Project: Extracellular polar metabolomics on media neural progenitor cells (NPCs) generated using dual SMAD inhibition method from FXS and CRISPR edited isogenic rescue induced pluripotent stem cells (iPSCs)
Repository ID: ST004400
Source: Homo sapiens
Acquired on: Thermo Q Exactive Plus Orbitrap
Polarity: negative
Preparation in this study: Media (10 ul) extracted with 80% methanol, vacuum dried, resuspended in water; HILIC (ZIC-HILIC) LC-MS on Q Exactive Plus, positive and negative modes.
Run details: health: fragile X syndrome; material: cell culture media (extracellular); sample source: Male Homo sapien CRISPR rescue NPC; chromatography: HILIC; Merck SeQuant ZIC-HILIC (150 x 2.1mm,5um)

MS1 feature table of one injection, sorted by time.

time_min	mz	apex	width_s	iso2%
10.71	288.950	2.5e5	10	-
10.71	430.836	8.8e4	97	-
10.71	104.034	7.4e4	14	-
10.71	287.954	6.2e4	12	-
10.71	256.990	6.2e4	20	-
10.71	366.053	5.9e4	63	-
10.74	133.051	5.6e5	4	-
10.74	158.046	1.9e5	14	-
10.74	200.093	1.4e5	13	-
10.74	89.013	1.2e5	16	-
10.74	199.062	1.2e5	13	-
10.74	161.082	1.1e5	13	-
10.74	156.056	1.1e5	7	-
10.74	411.090	1.1e5	9	-
10.74	162.077	1.1e5	13	-
10.74	158.035	1.1e5	13	-
10.74	133.059	1.1e5	13	-
10.74	203.093	1.0e5	13	-
10.74	544.847	1.0e5	4	27
10.74	213.078	9.8e4	14	-
10.74	205.072	9.7e4	14	-
10.74	185.046	9.3e4	10	-
10.74	165.077	9.1e4	10	-
10.74	200.986	6.7e4	13	-
10.74	185.154	6.4e4	10	-
10.74	198.954	6.3e4	9	-
10.74	562.858	3.0e5	3	24
10.74	340.931	1.9e5	5	-
10.74	388.892	1.7e5	6	11
10.74	466.870	1.5e5	6	21
10.74	259.013	1.1e5	27	-
10.74	485.135	1.0e5	7	-
10.74	418.908	1.0e5	3	-
10.74	396.865	9.3e4	4	-
10.74	640.835	8.1e4	4	-
10.76	91.029	6.5e5	7	-
10.76	142.980	3.7e5	7	-
10.76	297.153	3.2e5	14	5
10.76	139.006	2.4e5	96	-
10.76	336.899	1.8e5	6	-
10.76	248.080	1.6e5	6	-
10.76	139.937	1.3e5	6	-
10.76	78.958	1.3e5	75	-
10.76	135.011	1.2e5	60	-
10.76	474.843	1.1e5	3	27
10.76	176.057	9.8e4	17	-
10.76	165.040	9.7e4	60	-
10.76	499.150	9.4e4	7	13
10.76	164.082	7.8e4	23	-
10.76	414.876	7.6e4	3	-
10.76	262.953	7.5e4	7	-
10.76	340.203	6.4e4	16	-
10.76	314.889	6.1e4	6	-
10.76	229.963	6.0e4	4	-
10.76	252.924	6.0e4	3	-
10.76	234.914	5.8e4	4	-
10.76	370.881	5.6e4	6	-
10.76	236.912	5.5e4	7	-
10.76	366.927	5.5e4	10	-
10.77	410.946	4.9e5	3	-
10.77	426.880	2.3e5	4	19
10.77	408.870	1.3e5	4	-
10.77	286.969	5.5e4	7	-
10.79	96.966	2.4e5	6	-
10.79	135.030	1.9e5	17	-
10.79	272.922	1.1e5	7	-
10.79	258.921	9.2e4	8	-
10.79	334.864	8.2e4	7	-
10.79	260.873	7.8e4	7	-
10.79	314.958	5.7e4	6	-
10.79	107.049	5.5e4	7	-
10.79	238.891	9.5e4	17	-
10.79	611.145	5.8e4	14	-
10.81	123.901	5.8e4	7	-
10.83	152.917	1.2e5	17	-
10.86	79.956	6.0e5	9	-
10.86	352.959	2.5e5	12	-
10.86	218.944	1.1e5	12	-
10.86	140.965	9.5e4	10	-
10.86	95.012	9.1e4	24	-
10.86	117.055	6.6e4	87	-
10.86	254.894	2.2e5	7	-
10.88	236.884	4.3e5	7	-
10.88	156.926	3.7e5	12	-
10.88	176.941	3.5e5	12	-
10.88	176.916	2.6e5	10	-
10.88	196.931	2.2e5	9	-
10.88	195.926	1.9e5	9	-
10.88	74.992	1.4e5	9	-
10.88	330.842	1.4e5	12	-
10.88	136.939	8.9e4	14	-
10.88	259.839	8.4e4	10	-
10.88	434.814	7.7e4	10	-
10.88	97.181	6.8e4	7	-
10.89	316.858	6.3e4	10	-
10.91	314.862	3.0e5	12	-
10.91	336.859	2.3e5	12	-
10.91	109.003	1.0e5	27	-
10.91	180.033	8.7e4	10	-
10.91	182.963	7.9e4	10	-
10.91	92.974	7.2e4	32	-
10.91	200.057	6.8e4	6	-
10.93	91.029	3.8e5	10	-
10.93	118.941	3.3e5	20	-
10.93	96.928	2.9e5	9	-
10.93	218.905	1.3e5	12	-
10.93	450.791	1.0e5	9	-
10.93	456.808	9.3e4	13	-
10.93	356.889	8.7e4	14	-
10.95	96.956	6.8e5	4	-
10.95	96.963	4.9e5	6	-
10.95	96.951	3.2e5	13	-
10.95	96.964	2.1e5	6	-
10.95	204.981	1.4e5	9	-
10.95	118.008	8.9e4	27	-
10.95	312.894	8.3e4	16	-
10.95	120.995	7.5e4	30	-
10.95	374.899	6.7e4	12	-
10.95	111.044	6.0e4	10	-
10.98	191.019	6.9e5	17	-
10.98	253.914	6.1e5	15	8
10.98	254.911	6.0e5	15	-
10.98	272.922	1.3e5	5	-
10.98	271.925	1.3e5	5	-
10.98	172.969	1.1e5	20	-
10.98	452.877	7.2e4	17	-
10.98	236.912	6.6e4	9	-
10.98	288.352	5.5e4	4	-
10.98	164.115	5.4e4	7	-
10.98	330.892	5.4e5	6	14
10.98	408.870	1.5e5	5	-
10.98	274.897	8.3e4	11	-
11.00	339.200	3.5e5	25	5
11.00	426.880	3.0e5	5	16
11.00	336.899	2.5e5	5	12
11.00	410.946	2.5e5	4	-
11.00	265.148	2.2e5	84	-
11.00	139.937	1.7e5	6	-
11.00	74.992	1.7e5	12	-
11.00	248.080	1.6e5	6	-
11.00	110.975	1.5e5	95	-
11.00	259.013	1.4e5	8	-
11.00	174.946	1.1e5	14	-
11.00	165.040	9.0e4	22	-
11.00	234.913	8.5e4	4	-
11.00	504.858	7.5e4	4	-
11.01	297.153	3.8e5	13	-
11.01	396.866	1.2e5	5	18
11.01	485.134	1.1e5	9	9
11.01	499.150	1.0e5	14	-
11.03	562.858	4.0e5	6	25
11.03	388.892	2.3e5	6	14
11.03	474.843	1.4e5	4	23
11.03	135.011	1.1e5	45	-
11.03	189.040	1.1e5	10	-
11.03	123.901	7.9e4	40	-
11.03	176.046	6.2e4	9	-
11.03	414.876	6.1e4	4	-
11.03	335.063	5.9e4	5	-
11.03	314.889	5.5e4	10	-
11.03	335.902	5.5e4	6	-
11.03	466.870	2.1e5	6	23
11.03	544.848	1.6e5	4	16
11.03	640.835	1.4e5	4	28
11.03	411.090	1.4e5	8	-
11.03	427.136	7.3e4	9	-
11.03	622.825	6.1e4	6	31
11.05	121.040	7.1e5	19	-
11.05	122.035	6.5e5	17	-
11.05	286.912	6.1e5	77	-
11.05	133.051	4.2e5	13	-
11.05	210.931	4.2e5	26	-
11.05	173.008	1.5e5	14	-
11.05	188.057	1.2e5	13	-
11.05	174.066	1.1e5	9	-
11.05	352.858	9.7e4	36	-
11.05	209.934	9.7e4	39	-
11.05	178.061	9.6e4	9	-
11.05	132.019	9.5e4	6	-
11.05	165.077	8.7e4	13	-
11.05	137.046	8.0e4	6	-
11.05	135.067	8.0e4	19	-
11.05	287.912	7.8e4	78	-
11.05	205.072	7.3e4	7	-
11.05	98.035	7.3e4	16	-
11.05	155.045	6.8e4	7	-
11.05	180.033	6.2e4	7	-
11.05	118.003	6.2e4	7	-
11.05	366.886	6.2e4	77	-
11.05	430.836	9.6e4	82	27
11.05	563.112	5.5e4	20	-
11.07	91.029	6.3e5	9	-
11.07	146.035	1.6e5	9	-
11.07	133.040	1.5e5	10	-
11.07	214.073	1.3e5	10	-
11.07	364.890	1.2e5	77	-
11.07	172.949	1.2e5	6	-
11.07	213.089	1.1e5	10	-
11.07	120.019	9.9e4	16	-
11.07	119.060	8.6e4	13	-
